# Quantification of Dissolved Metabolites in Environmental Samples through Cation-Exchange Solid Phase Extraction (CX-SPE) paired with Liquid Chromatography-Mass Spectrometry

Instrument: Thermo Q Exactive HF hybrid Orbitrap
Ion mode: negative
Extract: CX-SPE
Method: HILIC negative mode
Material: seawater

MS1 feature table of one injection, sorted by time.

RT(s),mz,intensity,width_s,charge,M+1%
269,115.050,4.7e4,33,-,-
269,227.319,4.5e4,14,-,-
269,180.078,4.0e4,20,-,-
270,135.056,1.0e5,5,-,-
270,147.031,6.4e4,8,-,-
270,176.057,5.8e4,6,-,-
270,179.057,5.4e4,7,-,-
270,119.036,4.9e4,6,-,-
270,125.071,4.3e4,19,-,-
271,61.004,4.6e4,9,-,-
272,221.155,6.1e4,25,-,-
272,94.963,3.8e4,10,-,-
273,135.019,3.9e4,8,-,-
274,90.009,3.4e5,8,-,-
274,144.056,2.7e5,5,-,-
274,108.056,2.4e5,4,-,-
274,116.025,2.2e5,9,-,-
274,162.078,2.1e5,8,-,-
274,172.062,2.0e5,14,-,-
274,93.008,1.9e5,9,-,-
274,189.078,1.9e5,5,-,-
274,149.046,1.9e5,4,-,-
274,121.040,1.8e5,5,-,-
274,225.090,1.6e5,5,-,-
274,185.083,1.5e5,10,-,-
274,183.067,1.4e5,9,-,-
274,119.061,1.4e5,9,-,-
274,200.094,1.4e5,16,-,-
274,160.051,1.3e5,5,-,-
274,156.056,1.2e5,9,-,-
274,216.089,1.2e5,10,-,-
274,160.062,1.2e5,8,-,-
274,119.024,1.2e5,13,-,-
274,158.072,9.7e4,11,-,-
274,237.090,9.5e4,12,-,-
274,203.094,8.8e4,5,-,-
274,211.074,8.5e4,20,-,-
274,243.100,8.4e4,16,-,-
274,187.073,8.3e4,9,-,-
274,200.058,8.2e4,4,-,-
274,115.029,8.2e4,14,-,-
274,117.020,8.0e4,8,-,-
274,227.105,7.9e4,9,-,-
274,134.046,7.9e4,8,-,-
274,146.055,6.4e4,10,-,-
274,176.094,6.2e4,8,-,-
274,178.062,6.2e4,17,-,-
274,191.057,5.6e4,14,-,-
274,197.083,5.3e4,20,-,-
274,255.100,5.0e4,22,-,-
274,182.047,5.0e4,15,-,-
274,189.089,4.8e4,23,-,-
274,231.100,4.8e4,6,-,-
274,147.056,4.6e4,12,-,-
274,110.939,4.4e4,45,-,-
274,215.093,4.3e4,13,-,-
274,223.074,4.1e4,14,-,-
274,172.051,3.8e4,8,-,-
275,89.014,1.8e5,5,-,-
275,158.054,4.1e4,16,-,-
276,201.089,6.4e4,17,-,-
277,210.932,9.8e4,69,-,-
277,119.034,5.7e4,17,-,-
278,208.935,2.4e5,78,-,-
278,196.065,1.1e5,172,-,-
278,199.098,6.3e4,19,-,-
278,229.001,6.0e4,25,-,-
278,420.171,4.7e4,25,-,-
279,174.067,8.4e4,14,-,-
279,240.089,3.8e4,13,-,-
280,61.001,2.8e5,13,-,-
280,261.097,2.4e5,33,-,-
281,214.082,1.6e5,17,-,-
281,226.010,4.2e4,20,-,-
282,174.954,8.7e4,46,-,-
282,307.052,8.0e4,11,-,-
282,124.001,4.1e4,51,-,-
283,134.046,1.2e5,6,-,-
283,61.027,7.0e4,30,-,-
283,122.024,5.8e4,19,-,-
284,61.017,1.6e5,9,-,-
284,421.170,4.4e4,18,-,-
285,162.030,5.1e4,9,-,-
285,139.975,3.9e4,8,-,-
285,248.080,3.9e4,9,-,-
286,66.009,3.3e5,4,-,-
286,90.009,3.3e5,4,-,-
286,122.035,3.0e5,4,-,-
286,162.067,2.1e5,5,-,-
286,93.008,2.0e5,5,-,-
286,135.067,1.9e5,5,-,-
286,198.079,1.7e5,6,-,-
286,116.025,1.6e5,5,-,-
286,123.067,1.6e5,14,-,-
286,202.073,1.4e5,4,-,-
286,184.062,1.3e5,6,-,-
286,174.078,1.3e5,4,-,-
286,161.083,1.3e5,5,-,-
286,69.008,1.2e5,4,-,-
286,148.062,1.2e5,5,-,-
286,161.046,1.0e5,5,-,-
286,142.040,9.1e4,6,-,-
286,151.062,8.9e4,6,-,-
286,156.989,8.6e4,15,-,-
286,228.089,7.4e4,5,-,-
286,109.051,7.2e4,6,-,-
286,164.082,7.1e4,22,-,-
286,199.074,6.8e4,8,-,-
286,146.047,5.4e4,6,-,-
286,218.105,4.3e4,6,-,-
286,241.085,3.9e4,5,-,-
287,137.046,6.4e4,8,-,-
288,61.018,5.5e4,5,-,-
289,126.904,1.1e5,15,-,-
290,166.014,3.9e4,21,-,-
291,313.932,1.4e5,13,-,-
291,61.004,6.0e4,11,-,-
293,212.131,6.0e4,18,-,-
293,166.093,4.1e4,69,-,-
294,167.053,1.1e5,9,-,-
294,236.953,5.0e4,8,-,-
296,111.055,2.3e5,5,-,-
296,108.056,1.6e5,5,-,-
296,108.019,1.4e5,6,-,-
296,160.062,1.3e5,9,-,-
296,198.079,1.2e5,10,-,-
296,135.031,6.4e4,7,-,-
296,193.073,4.2e4,7,-,-
297,66.009,2.3e5,6,-,-
297,104.025,1.1e5,7,-,-
297,148.062,5.7e4,10,-,-
297,204.089,5.1e4,7,-,-
297,138.035,4.4e4,25,-,-
298,334.071,1.1e5,16,-,-
298,76.987,7.9e4,4,-,-
298,133.065,6.3e4,177,-,-
298,134.046,1.5e5,32,-,-
298,227.320,9.8e4,16,-,-
299,141.001,1.2e5,81,-,-
299,61.961,1.1e5,7,-,-
299,61.027,7.1e4,23,-,-
299,215.069,4.2e4,6,-,-
300,304.087,1.4e5,8,-,-
300,62.013,9.3e4,10,-,-
300,231.944,7.1e4,10,-,-
300,134.894,5.2e4,21,-,-
300,109.941,4.3e4,10,-,-
301,337.907,2.1e5,18,-,-
301,61.997,1.5e5,12,-,-
301,251.033,1.4e5,20,-,-
301,161.913,1.1e5,8,-,-
301,223.873,8.0e4,13,-,-
301,152.071,6.3e4,85,-,-
301,61.037,5.7e4,15,-,-
302,167.053,1.3e5,8,-,-
302,515.175,1.1e5,6,-,-
302,473.284,1.0e5,9,-,-
302,101.980,8.1e4,8,-,-
302,221.155,6.2e4,52,-,-
303,250.892,1.8e5,7,-,-
303,339.201,1.2e5,17,-,-
303,227.317,9.3e4,21,-,-
304,183.037,1.3e5,10,-,-
304,61.036,7.4e4,59,-,-
304,285.272,4.4e4,10,-,-
305,215.997,2.4e5,11,-,-
305,325.185,2.2e5,274,1,20
305,61.861,1.8e5,9,-,-
305,62.114,1.7e5,10,-,-
305,241.218,5.0e4,9,-,-
305,61.968,4.4e4,7,-,-
305,181.092,4.1e4,14,-,-
306,61.116,2.1e5,23,-,-
306,61.011,4.9e4,9,-,-
306,103.039,4.5e4,40,-,-
306,94.997,4.4e4,22,-,-
308,135.097,3.1e5,15,1,13
308,444.200,6.0e4,25,-,-
309,190.002,7.3e4,20,-,-
309,200.174,6.2e4,58,-,-
309,164.071,4.8e4,20,-,-
309,185.154,4.1e4,8,-,-
309,391.181,3.9e4,14,-,-
310,251.106,3.8e4,5,-,-
311,93.018,4.4e4,32,-,-
311,210.060,1.7e5,22,-,-
311,390.177,1.5e5,10,-,-
311,117.055,1.4e5,21,-,-
311,149.076,6.9e4,18,-,-
311,136.103,6.1e4,11,-,-
311,61.027,6.0e4,30,-,-
311,201.070,5.9e4,9,-,-
311,157.012,4.6e4,15,-,-
311,101.035,4.0e4,26,-,-
312,181.097,9.4e4,12,-,-
312,151.062,7.8e4,8,-,-
312,127.051,6.9e4,7,-,-
312,239.106,6.4e4,9,-,-
312,137.046,6.3e4,7,-,-
312,93.045,5.8e4,13,-,-
